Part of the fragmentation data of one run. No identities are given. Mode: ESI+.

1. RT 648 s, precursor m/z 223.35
m/z | intensità
----- | -----
81.15 | 19
93.16 | 25
97.16 | 16
114.08 | 100
125.18 | 20
132.11 | 17
142.10 | 45
153.28 | 15
155.14 | 16
160.13 | 18
163.27 | 14
173.54 | 12
177.30 | 16
183.17 | 13
187.30 | 14
205.33 | 22
223.33 | 19
223.35 | 41

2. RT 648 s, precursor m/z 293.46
m/z | intensità
----- | -----
85.15 | 13
95.18 | 10
119.20 | 11
121.22 | 9
149.21 | 21
173.30 | 10
173.55 | 10
215.36 | 11
219.36 | 9
233.38 | 24
243.38 | 14
261.41 | 100
275.44 | 12
275.47 | 11
293.46 | 46
293.50 | 20

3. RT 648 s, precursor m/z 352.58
m/z | intensità
----- | -----
69.14 | 68
73.14 | 90
83.13 | 17
95.18 | 12
97.16 | 17
129.22 | 100
131.20 | 42
133.23 | 11
155.26 | 26
173.54 | 15
187.32 | 52
193.28 | 22
275.44 | 13
303.46 | 15
317.49 | 11
335.52 | 15

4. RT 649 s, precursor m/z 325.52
m/z | intensità
----- | -----
81.15 | 25
107.19 | 26
123.20 | 27
131.22 | 28
145.21 | 29
173.30 | 30
183.30 | 24
197.33 | 26
215.36 | 45
225.35 | 40
233.38 | 34
243.38 | 87
261.41 | 100
265.44 | 25
275.44 | 58
293.47 | 67

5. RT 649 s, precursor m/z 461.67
m/z | intensità
----- | -----
104.21 | 22
113.17 | 12
123.20 | 14
133.23 | 14
173.27 | 11
173.54 | 41
351.51 | 13
395.58 | 11
425.65 | 12
427.63 | 19
429.62 | 16
429.65 | 12
443.68 | 17
444.65 | 12
445.66 | 27
461.64 | 20
461.67 | 100
461.71 | 63

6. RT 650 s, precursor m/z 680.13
m/z | intensità
----- | -----
113.62 | 2
116.66 | 2
131.26 | 2
135.21 | 2
139.18 | 2
147.83 | 2
173.54 | 16
173.55 | 5
395.54 | 2
495.76 | 3
551.88 | 4
552.90 | 3
627.90 | 3
630.09 | 2
664.11 | 3
679.99 | 3
680.06 | 4
680.14 | 100

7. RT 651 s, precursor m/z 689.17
m/z | intensità
----- | -----
89.15 | 8
91.85 | 7
103.18 | 7
117.21 | 13
131.20 | 100
132.20 | 9
167.27 | 7
173.54 | 39
173.55 | 32
189.30 | 9
243.38 | 8
256.03 | 7
316.63 | 7
477.73 | 9
520.84 | 7
541.03 | 7
651.62 | 6
661.60 | 7

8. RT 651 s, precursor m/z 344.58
m/z | intensità
----- | -----
107.19 | 26
109.21 | 20
121.22 | 21
123.20 | 26
139.18 | 55
151.23 | 46
173.54 | 22
213.38 | 23
231.40 | 36
249.43 | 64
259.43 | 47
277.45 | 100
278.46 | 20
295.48 | 71
309.51 | 21
313.51 | 33
327.54 | 22

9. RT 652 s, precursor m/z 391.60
m/z | intensità
----- | -----
111.15 | 16
123.17 | 13
127.20 | 11
143.21 | 15
149.17 | 10
151.22 | 19
155.22 | 13
173.54 | 18
179.28 | 13
187.28 | 25
215.34 | 100
216.35 | 11
301.44 | 10
315.47 | 14
343.49 | 14
357.52 | 13
361.52 | 11
375.55 | 20

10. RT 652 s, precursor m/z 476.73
m/z | intensità
----- | -----
96.18 | 100
136.21 | 31
188.29 | 26
189.35 | 27
191.30 | 22
316.63 | 22
378.65 | 82
379.66 | 31
427.63 | 39
441.63 | 24
441.66 | 29
445.63 | 26
445.66 | 27
459.66 | 25
459.69 | 68
476.70 | 23
476.73 | 51
476.83 | 24

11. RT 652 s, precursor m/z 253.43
m/z | intensità
----- | -----
67.12 | 7
71.12 | 8
81.15 | 15
93.16 | 12
95.18 | 12
119.20 | 7
133.23 | 11
137.20 | 13
173.54 | 8
175.32 | 12
179.28 | 16
198.28 | 10
211.38 | 8
221.37 | 11
225.41 | 22
253.43 | 100

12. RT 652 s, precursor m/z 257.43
m/z | intensità
----- | -----
55.07 | 3
81.15 | 24
95.18 | 31
97.16 | 9
105.17 | 14
119.20 | 21
123.20 | 15
133.23 | 18
137.27 | 13
147.26 | 13
161.29 | 76
171.29 | 21
179.32 | 43
189.31 | 33
207.34 | 32
225.37 | 33
243.40 | 100

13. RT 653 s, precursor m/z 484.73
m/z | intensità
----- | -----
121.22 | 31
173.54 | 82
179.28 | 40
205.33 | 35
270.55 | 57
357.52 | 32
375.55 | 35
385.55 | 33
403.57 | 49
407.61 | 44
417.60 | 52
417.64 | 34
435.60 | 33
435.63 | 100
435.67 | 31
449.66 | 66
449.70 | 34
484.88 | 92

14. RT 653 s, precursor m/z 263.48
m/z | intensità
----- | -----
57.13 | 40
71.16 | 38
89.15 | 100
107.18 | 6
107.19 | 1
121.22 | 1
130.22 | 8
133.22 | 14
151.25 | 52
161.26 | 1
173.54 | 2
203.31 | 1
203.34 | 2
231.37 | 1
263.43 | 3
263.46 | 1

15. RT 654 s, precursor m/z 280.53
m/z | intensità
----- | -----
57.13 | 25
71.16 | 25
89.15 | 75
107.18 | 4
130.22 | 3
133.22 | 14
151.25 | 100
165.29 | 3
173.54 | 2
189.32 | 2
207.34 | 3
219.27 | 1
220.28 | 1
239.40 | 5
249.40 | 6
263.48 | 7
280.37 | 8
280.44 | 2

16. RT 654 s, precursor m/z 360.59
m/z | intensità
----- | -----
127.20 | 4
133.23 | 3
195.33 | 5
215.36 | 3
223.39 | 10
233.38 | 9
251.41 | 52
252.42 | 8
261.41 | 6
279.44 | 100
280.44 | 15
293.47 | 8
298.61 | 5
311.49 | 8
329.50 | 5
343.53 | 4
360.70 | 14

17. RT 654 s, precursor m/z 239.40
m/z | intensità
----- | -----
55.07 | 9
57.13 | 37
81.15 | 24
85.15 | 22
95.18 | 27
101.12 | 14
119.20 | 25
123.20 | 25
133.23 | 17
137.23 | 16
161.29 | 34
165.29 | 33
179.32 | 49
189.31 | 30
193.35 | 26
207.34 | 100
221.37 | 26
239.40 | 59

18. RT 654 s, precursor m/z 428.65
m/z | intensità
----- | -----
185.30 | 24
231.37 | 19
270.55 | 52
301.44 | 29
319.47 | 33
333.50 | 21
347.49 | 23
351.53 | 20
361.52 | 24
379.55 | 72
379.59 | 27
387.56 | 21
393.58 | 21
393.62 | 18
411.61 | 22
428.64 | 36
428.80 | 100

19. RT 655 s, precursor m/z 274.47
m/z | intensità
----- | -----
81.15 | 6
95.18 | 9
119.20 | 6
123.20 | 5
133.23 | 6
147.26 | 6
161.29 | 31
171.29 | 7
179.32 | 25
189.31 | 15
207.34 | 31
225.37 | 7
239.40 | 18
243.40 | 100
257.43 | 9
274.55 | 9

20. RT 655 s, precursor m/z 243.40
m/z | intensità
----- | -----
55.07 | 6
81.15 | 33
95.18 | 47
105.17 | 20
119.20 | 27
123.20 | 23
133.23 | 22
135.25 | 14
137.27 | 17
147.26 | 14
161.29 | 100
171.29 | 27
179.32 | 54
189.31 | 37
207.34 | 18
225.37 | 34
243.40 | 91

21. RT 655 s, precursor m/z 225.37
m/z | intensità
----- | -----
55.11 | 40
67.12 | 43
81.15 | 79
91.14 | 35
93.16 | 35
95.18 | 100
105.17 | 49
118.10 | 70
119.20 | 65
123.20 | 45
133.23 | 42
147.26 | 35
161.29 | 100
162.13 | 35
171.29 | 43
179.32 | 40
189.31 | 43
225.42 | 89

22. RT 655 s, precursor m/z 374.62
m/z | intensità
----- | -----
81.15 | 7
115.15 | 5
161.26 | 7
187.33 | 18
201.36 | 7
211.36 | 10
229.39 | 31
247.41 | 100
248.42 | 16
257.41 | 10
261.44 | 24
275.44 | 20
293.47 | 43
294.47 | 7
307.49 | 16
325.52 | 24
326.53 | 7

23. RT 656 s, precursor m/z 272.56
m/z | intensità
----- | -----
57.13 | 10
62.12 | 6
69.14 | 8
81.15 | 9
83.17 | 7
95.18 | 13
97.20 | 7
107.19 | 6
121.22 | 9
177.34 | 13
194.38 | 15
195.37 | 8
222.41 | 8
240.43 | 71
241.44 | 9
272.56 | 100

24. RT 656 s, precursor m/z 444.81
m/z | intensità
----- | -----
81.15 | 4
88.16 | 9
95.18 | 4
111.15 | 3
119.20 | 4
135.21 | 4
163.24 | 4
169.25 | 7
201.31 | 36
270.55 | 47
271.55 | 6
317.49 | 4
377.57 | 3
413.61 | 4
427.63 | 5
427.67 | 4
444.65 | 4
444.81 | 100

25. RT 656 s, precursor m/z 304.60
m/z | intensità
----- | -----
58.12 | 13
91.14 | 36
212.45 | 25
213.45 | 1
304.60 | 100

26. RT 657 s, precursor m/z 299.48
m/z | intensità
----- | -----
57.13 | 21
58.12 | 10
109.21 | 3
147.26 | 2
165.25 | 8
165.29 | 4
189.31 | 3
207.34 | 33
211.31 | 3
221.37 | 3
249.40 | 100
250.40 | 6
258.54 | 40
281.45 | 41
282.46 | 3
299.46 | 3

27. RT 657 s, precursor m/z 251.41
m/z | intensità
----- | -----
59.11 | 4
67.12 | 3
81.15 | 3
93.16 | 3
95.18 | 5
119.20 | 5
121.22 | 4
131.22 | 12
133.23 | 4
145.24 | 15
147.26 | 4
173.30 | 55
191.33 | 19
219.36 | 100
251.41 | 5
251.45 | 3

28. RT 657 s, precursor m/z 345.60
m/z | intensità
----- | -----
81.15 | 39
85.19 | 40
95.18 | 42
109.21 | 39
113.21 | 48
121.22 | 33
149.24 | 40
247.38 | 43
277.49 | 78
279.44 | 100
295.52 | 67
297.46 | 43
309.55 | 34
315.49 | 75
345.51 | 47
345.55 | 78

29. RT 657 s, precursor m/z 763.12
m/z | intensità
----- | -----
173.54 | 9
173.55 | 21
437.66 | 8
447.66 | 17
455.69 | 45
456.70 | 14
457.68 | 12
465.69 | 36
466.69 | 12
473.72 | 40
474.73 | 15
483.72 | 81
484.72 | 46
501.75 | 100
502.75 | 42
728.05 | 17
746.08 | 17
763.12 | 28

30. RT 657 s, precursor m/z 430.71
m/z | intensità
----- | -----
93.16 | 14
95.18 | 16
173.54 | 25
177.27 | 14
285.47 | 20
287.49 | 14
303.50 | 21
313.49 | 18
331.52 | 100
332.52 | 15
345.55 | 15
349.51 | 25
363.58 | 80
381.57 | 23
381.61 | 14
395.64 | 17
430.65 | 12
430.78 | 12

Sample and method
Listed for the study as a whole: Synechococcus, environmental samples
Instrument: Orbitrap ID-X
Material: marine dissolved organic matter
Method: Orbitrap ID-X, positive mode, MS2
Extract: PPL solid-phase extraction
Title: DOM Interlab-LCMS 2021 - lab13
Accession: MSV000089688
